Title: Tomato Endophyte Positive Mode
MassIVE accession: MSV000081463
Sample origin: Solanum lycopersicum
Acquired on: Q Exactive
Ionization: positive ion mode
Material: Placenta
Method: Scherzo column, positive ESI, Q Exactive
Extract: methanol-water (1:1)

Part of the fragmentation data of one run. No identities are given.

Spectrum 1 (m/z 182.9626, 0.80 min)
116.9884, 113
134.9991, 993
144.9833, 63
153.0098, 547
162.9941, 999
172.9784, 65
173.0297, 72

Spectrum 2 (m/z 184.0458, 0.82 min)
105.0035, 71
119.0191, 61
134.9991, 71
135.9999, 487
136.9965, 44
143.0191, 115
154.0105, 300
161.0299, 999
162.9942, 49
163.9950, 499
164.9915, 51
179.0404, 135
184.0458, 230

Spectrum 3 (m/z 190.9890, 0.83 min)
134.9991, 85
145.0345, 55
149.0116, 51
153.0093, 50
162.9942, 245
163.0272, 53
168.0205, 57
168.0510, 61
172.9789, 48
185.0300, 209
186.0315, 999
190.9890, 900

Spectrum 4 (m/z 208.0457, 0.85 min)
157.0350, 79
167.0191, 61
173.0299, 41
185.0299, 999
203.0403, 212
208.0459, 207

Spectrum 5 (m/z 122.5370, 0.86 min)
82.0140, 164
100.0245, 999
118.0351, 367

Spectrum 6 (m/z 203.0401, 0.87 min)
118.9859, 50
136.9966, 485
155.0073, 245
164.9917, 521
174.9758, 61
192.9866, 999
203.0387, 48

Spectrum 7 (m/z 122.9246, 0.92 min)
82.0141, 165
100.0245, 999
118.0352, 373

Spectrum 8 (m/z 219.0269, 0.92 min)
84.9598, 59
134.9991, 326
153.0099, 171
162.9941, 357
172.9781, 66
190.9890, 999
200.9732, 247

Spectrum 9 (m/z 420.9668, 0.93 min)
122.9247, 760
223.0251, 999
253.0440, 845
337.0053, 456

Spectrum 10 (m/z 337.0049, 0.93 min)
122.9247, 999
223.0251, 110
253.0439, 372

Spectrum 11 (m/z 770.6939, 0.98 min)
122.9247, 999
206.8863, 109
236.9054, 435
251.0308, 86
320.8666, 722

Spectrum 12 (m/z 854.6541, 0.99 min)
122.9247, 999
124.9227, 137
206.8862, 273
208.8843, 107
223.0254, 121
236.9050, 191
251.0310, 65
290.8474, 141
292.8463, 59
320.8662, 381

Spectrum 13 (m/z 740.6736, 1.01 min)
122.9247, 999
206.8863, 321
236.9052, 223
290.8473, 202
320.8665, 494
404.8289, 54

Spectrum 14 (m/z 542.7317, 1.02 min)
122.9246, 999
206.8862, 542
290.8471, 169

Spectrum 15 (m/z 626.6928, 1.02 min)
122.9246, 999
206.8861, 564
290.8470, 418

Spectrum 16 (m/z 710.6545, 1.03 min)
122.9246, 999
206.8861, 582
290.8470, 560

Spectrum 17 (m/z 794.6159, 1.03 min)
122.9246, 999
206.8861, 617
290.8470, 694
374.8091, 45

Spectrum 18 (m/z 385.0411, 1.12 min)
222.9886, 999
264.9989, 205
295.0092, 63
385.0413, 143

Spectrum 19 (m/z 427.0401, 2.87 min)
98.9755, 770
116.9861, 498
134.9966, 182
158.0128, 214
158.9968, 999
160.9760, 212
177.0073, 743
178.9866, 188
184.9759, 219
202.9865, 463
204.0184, 256
219.0180, 209
220.9974, 602
232.9970, 350
251.0077, 352
293.0180, 828
315.0495, 244
316.0535, 182

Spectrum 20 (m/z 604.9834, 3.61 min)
158.9968, 60
172.9526, 158
177.0071, 43
186.9919, 90
189.0073, 58
190.9631, 69
205.0024, 64
214.9631, 161
232.9964, 94
293.0183, 51
330.9739, 52
354.9741, 43
372.9853, 999
390.9957, 272
446.9854, 106

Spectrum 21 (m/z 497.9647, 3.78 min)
120.0810, 124
154.9418, 81
166.0864, 54
172.9526, 357
190.9632, 165
222.0447, 67
252.9192, 45
256.9889, 73
274.9996, 59
302.0100, 999
320.0209, 100

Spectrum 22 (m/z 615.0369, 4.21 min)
84.9599, 157
116.9861, 108
124.9913, 59
134.9967, 194
143.0018, 392
161.0125, 999
162.9918, 115
177.0070, 97
179.0230, 134
186.9917, 240
205.0023, 515
223.0131, 332
248.9921, 276
267.0024, 284
317.0180, 141
361.0086, 94
404.9986, 470
423.0090, 439

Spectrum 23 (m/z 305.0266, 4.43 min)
86.0966, 167
113.0000, 999
127.0503, 46
129.0183, 158
147.0289, 67
157.0134, 50
201.1237, 71
215.0821, 47
287.1022, 42

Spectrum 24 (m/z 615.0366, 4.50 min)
84.9599, 172
116.9861, 108
124.9911, 66
134.9967, 204
143.0018, 394
161.0125, 999
162.9917, 116
177.0074, 92
179.0231, 132
186.9916, 237
205.0023, 505
223.0130, 349
248.9920, 288
267.0025, 276
317.0183, 130
361.0091, 89
404.9985, 467
423.0090, 401

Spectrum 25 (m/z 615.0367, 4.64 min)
84.9599, 170
98.9754, 60
116.9861, 110
134.9966, 208
143.0018, 376
161.0125, 999
162.9918, 124
177.0073, 91
179.0231, 130
186.9916, 231
205.0023, 524
223.0131, 359
248.9921, 266
267.0025, 268
317.0182, 132
361.0083, 98
404.9984, 466
423.0089, 424

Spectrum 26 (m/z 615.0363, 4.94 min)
84.9599, 176
116.9860, 96
124.9910, 77
134.9965, 185
143.0018, 403
161.0124, 999
162.9917, 114
177.0073, 90
179.0230, 130
186.9915, 237
205.0023, 519
223.0130, 352
248.9919, 301
267.0024, 259
317.0184, 116
361.0088, 76
404.9983, 473
423.0085, 393

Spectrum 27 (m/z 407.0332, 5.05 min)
117.0399, 302
119.0191, 281
135.0505, 166
145.0352, 999
163.0455, 311
177.0544, 152
185.0661, 347
189.0246, 198
195.0504, 344
199.0370, 177
201.0611, 123
211.0453, 168
213.0612, 488
229.0561, 120
239.0403, 268
257.0508, 272
301.0399, 140
389.0204, 126

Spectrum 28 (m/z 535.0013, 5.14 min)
84.9599, 144
116.9861, 94
134.9966, 218
143.0018, 351
161.0124, 999
162.9918, 125
177.0072, 100
179.0227, 134
186.9682, 354
186.9918, 224
204.9792, 185
205.0024, 470
223.0129, 322
248.9921, 245
267.0023, 286
317.0180, 109
404.9983, 427
423.0090, 289

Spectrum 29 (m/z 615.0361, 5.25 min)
84.9599, 174
98.9754, 60
116.9860, 95
134.9966, 225
143.0017, 420
161.0124, 999
162.9915, 114
177.0072, 93
179.0230, 137
186.9916, 267
205.0022, 513
223.0129, 332
248.9919, 286
267.0024, 291
317.0179, 136
361.0085, 94
404.9984, 453
423.0085, 429

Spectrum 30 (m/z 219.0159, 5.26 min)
98.0126, 228
101.9969, 186
111.0022, 999
118.0101, 164
120.0075, 645
129.0124, 263
132.0076, 248
141.0127, 792
144.0076, 294
150.0182, 845
153.0130, 262
156.9973, 388
158.9966, 204
166.0026, 432
175.0079, 207
177.0072, 605
189.0053, 161
196.0130, 319

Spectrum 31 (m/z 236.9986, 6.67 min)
103.0131, 218
120.0808, 90
131.0082, 61
132.9874, 999
146.0603, 59
147.0034, 123
147.0683, 63
148.0760, 88
156.9875, 57
166.0867, 51
177.0554, 65
190.9932, 67
191.0699, 100
192.0658, 690
193.0495, 65
213.9231, 54
219.0642, 77
236.9982, 279

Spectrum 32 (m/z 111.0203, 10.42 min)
83.0494, 65
87.0043, 95
88.0044, 999
97.0097, 710

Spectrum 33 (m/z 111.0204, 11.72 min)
87.0043, 66
88.0044, 999
93.0700, 44
97.0097, 673

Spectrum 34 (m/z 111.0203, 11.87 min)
83.0494, 47
87.0042, 68
88.0044, 999
97.0097, 708
106.0151, 54

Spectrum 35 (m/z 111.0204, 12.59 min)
83.0494, 43
87.0043, 76
88.0044, 999
97.0097, 700

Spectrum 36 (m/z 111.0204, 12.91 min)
83.0494, 41
87.0044, 103
88.0045, 999
93.0701, 44
97.0098, 668
106.0151, 46

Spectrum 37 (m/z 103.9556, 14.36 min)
86.0602, 259
86.0966, 76
87.0442, 999

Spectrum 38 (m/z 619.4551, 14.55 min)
140.9972, 36
263.1620, 66
317.1709, 72
335.1836, 372
363.2150, 217
458.5382, 39
480.3875, 38
533.7045, 35
619.4548, 999

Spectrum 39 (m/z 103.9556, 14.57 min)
86.0603, 213
87.0442, 999

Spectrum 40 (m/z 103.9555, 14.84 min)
86.0605, 279
87.0442, 999
99.8140, 54

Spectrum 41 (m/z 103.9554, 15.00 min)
86.0604, 126
87.0443, 999

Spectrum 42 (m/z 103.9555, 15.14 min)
86.0601, 119
87.0441, 999
90.2884, 58

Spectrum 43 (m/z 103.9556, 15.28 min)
86.0604, 214
87.0443, 999
94.0830, 47

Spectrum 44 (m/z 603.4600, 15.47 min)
78.1052, 42
147.0393, 48
201.1299, 47
275.7788, 56
319.1877, 999
347.2215, 218
451.1956, 53
603.4623, 497

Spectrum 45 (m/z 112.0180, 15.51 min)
88.0044, 106
89.0021, 999
97.0097, 70
98.0074, 813
107.0127, 43

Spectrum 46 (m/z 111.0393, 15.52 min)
88.0044, 999
97.0097, 702

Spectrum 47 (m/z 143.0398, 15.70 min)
78.9973, 60
79.0181, 142
88.0233, 92
97.0078, 479
102.0132, 53
120.0238, 999
125.0237, 43

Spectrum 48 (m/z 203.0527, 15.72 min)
112.1123, 42
140.9860, 91
146.9970, 22
149.0121, 63
158.9968, 466
174.9916, 60
177.0074, 259
195.0169, 62
203.0529, 999

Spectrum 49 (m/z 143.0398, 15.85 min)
78.9973, 62
97.0078, 459
102.0131, 54
120.0238, 999
125.0235, 51
